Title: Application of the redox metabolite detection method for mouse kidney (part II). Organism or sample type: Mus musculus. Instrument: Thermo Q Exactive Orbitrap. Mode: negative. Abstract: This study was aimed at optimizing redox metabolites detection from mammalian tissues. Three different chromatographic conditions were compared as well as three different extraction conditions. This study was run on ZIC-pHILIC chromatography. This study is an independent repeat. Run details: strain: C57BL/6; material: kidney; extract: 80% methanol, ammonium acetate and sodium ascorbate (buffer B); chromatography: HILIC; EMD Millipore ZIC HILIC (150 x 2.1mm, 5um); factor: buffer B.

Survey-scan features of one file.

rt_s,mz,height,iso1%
542,346.074,4.9e5,-
542,231.099,4.4e5,-
542,351.057,3.8e5,-
542,87.045,2.7e5,-
542,227.992,2.4e5,-
542,381.136,2.3e5,-
542,318.121,2.2e5,-
542,514.202,2.1e5,-
542,86.516,1.8e5,-
542,151.017,1.8e5,-
542,253.217,1.5e5,-
542,259.130,1.5e5,-
542,443.107,1.3e5,-
542,474.070,1.2e5,-
543,640.216,1.1e5,-
543,96.970,5.3e5,-
543,243.083,2.2e5,-
543,237.125,1.7e5,-
543,306.077,1.5e5,-
543,418.148,1.4e5,-
543,534.070,1.3e5,-
543,303.104,1.3e5,-
543,309.109,1.2e5,-
543,303.139,1.2e5,-
543,332.018,1.1e5,-
545,853.193,6.3e5,-
545,368.038,4.6e5,-
545,123.999,3.5e5,-
545,597.089,1.9e5,-
545,340.078,1.7e5,-
545,257.092,1.6e5,-
545,227.104,1.4e5,-
545,344.020,1.2e5,-
545,299.101,1.1e5,-
546,756.159,4.0e5,-
546,694.125,3.9e5,32
546,168.043,3.4e5,-
546,493.053,3.3e5,-
546,141.007,2.5e5,-
546,80.965,2.5e5,-
546,125.014,2.5e5,-
546,557.143,2.2e5,-
546,302.035,2.1e5,-
546,259.130,2.1e5,-
546,424.033,1.6e5,-
546,235.170,1.4e5,-
546,227.115,1.2e5,-
546,598.081,1.0e5,-
548,596.086,6.4e5,-
548,218.067,3.8e5,-
548,365.115,2.3e5,-
548,142.015,2.2e5,-
548,311.169,1.4e5,-
548,325.125,1.3e5,-
548,425.135,9.6e4,-
548,252.021,8.9e4,-
549,473.066,5.4e5,-
549,624.068,4.9e5,-
549,359.043,3.8e5,-
549,301.043,3.5e5,-
549,207.990,2.8e5,-
549,528.107,2.6e5,-
549,919.209,2.5e5,-
549,374.037,1.9e5,-
549,379.070,1.8e5,-
549,286.978,1.7e5,-
549,256.236,1.6e5,-
549,253.217,1.4e5,-
549,325.185,1.2e5,-
549,646.050,1.2e5,-
549,653.123,1.1e5,-
549,344.019,1.1e5,-
549,288.076,8.8e4,-
549,309.109,7.6e4,-
550,311.019,4.4e5,20
551,86.025,4.8e5,-
551,300.120,2.8e5,-
551,319.048,2.0e5,-
551,367.052,2.0e5,-
551,521.033,1.7e5,-
551,163.061,1.3e5,-
551,420.047,1.2e5,-
551,278.999,1.1e5,-
551,259.058,1.0e5,-
551,354.100,9.6e4,-
552,295.034,1.5e5,-
552,164.000,5.8e5,-
552,373.016,3.2e5,7
552,251.026,2.9e5,-
552,171.103,1.6e5,-
552,378.032,1.5e5,-
552,304.979,1.4e5,-
552,227.104,1.1e5,-
552,227.115,1.1e5,-
552,626.063,1.1e5,-
552,224.083,8.9e4,-
552,385.063,8.6e4,-
552,223.028,7.0e4,-
553,273.000,1.5e5,-
554,912.136,6.2e5,-
554,124.014,6.0e5,-
554,96.978,2.9e5,-
554,146.059,2.7e5,-
554,250.020,1.9e5,-
554,665.071,1.9e5,-
554,244.094,1.6e5,-
554,73.680,1.2e5,-
554,332.062,8.4e4,-
554,255.009,7.8e4,-
554,239.060,7.8e4,-
554,282.252,7.4e4,-
554,625.070,7.4e4,-
554,618.070,6.8e4,-
555,124.018,2.4e5,-
555,305.136,2.0e5,-
555,87.460,1.2e5,-
555,87.459,1.1e5,-
555,408.012,9.5e4,-
555,357.090,8.9e4,-
556,808.175,2.2e5,-
556,913.138,1.9e5,-
556,274.105,8.4e4,-
556,382.063,8.3e4,-
556,467.056,8.3e4,-
556,340.561,7.4e4,-
558,167.044,4.5e5,-
558,371.084,2.6e5,-
558,292.059,2.3e5,4
558,558.066,2.1e5,21
558,320.066,2.1e5,-
558,73.681,1.6e5,-
558,231.062,1.4e5,-
558,99.009,1.1e5,-
558,460.080,1.1e5,-
558,771.127,1.1e5,-
558,477.096,1.0e5,-
558,400.140,9.9e4,-
558,662.605,9.2e4,-
558,119.035,7.5e4,-
558,424.114,7.1e4,-
559,374.070,4.3e5,-
559,73.568,5.4e5,-
559,299.100,2.8e5,19
559,87.009,1.8e5,-
559,269.523,1.5e5,-
559,270.076,1.4e5,-
559,105.019,1.3e5,-
559,171.078,9.6e4,-
559,289.141,8.0e4,-
559,364.053,7.3e4,-
559,173.021,6.7e4,-
559,386.124,6.6e4,-
561,91.022,6.7e5,-
561,121.041,5.1e5,-
561,476.094,3.7e5,-
561,275.125,2.3e5,21
561,113.036,2.1e5,-
561,197.056,1.7e5,-
561,109.041,1.1e5,-
561,201.020,9.8e4,-
561,99.045,9.7e4,-
561,399.096,8.3e4,-
561,458.179,7.3e4,-
561,465.141,6.8e4,-
562,203.020,4.2e5,-
562,356.114,3.1e5,13
562,204.051,2.9e5,-
562,684.088,2.8e5,28
562,809.104,1.8e5,-
562,562.037,1.6e5,-
562,193.072,8.5e4,-
562,286.003,8.2e4,-
562,192.023,7.0e4,-
563,449.108,2.0e5,24
563,336.069,1.4e5,-
563,466.124,9.0e4,-
564,337.078,3.6e5,-
564,340.127,2.8e5,-
564,188.104,2.0e5,-
564,296.942,1.7e5,-
564,241.217,1.0e5,-
564,132.050,9.3e4,-
564,219.976,7.7e4,-
564,232.102,7.4e4,-
565,682.132,1.8e5,29
565,325.078,8.9e4,-
565,153.036,3.4e5,-
565,265.083,1.9e5,20
565,312.937,1.4e5,-
565,578.089,1.3e5,-
565,243.062,1.2e5,-
565,377.002,1.2e5,-
565,298.028,1.0e5,-
565,285.019,9.3e4,-
565,169.087,8.4e4,-
565,144.111,8.3e4,-
565,355.125,7.6e4,-
565,161.057,7.4e4,-
565,252.018,7.0e4,-
566,261.073,1.2e5,-
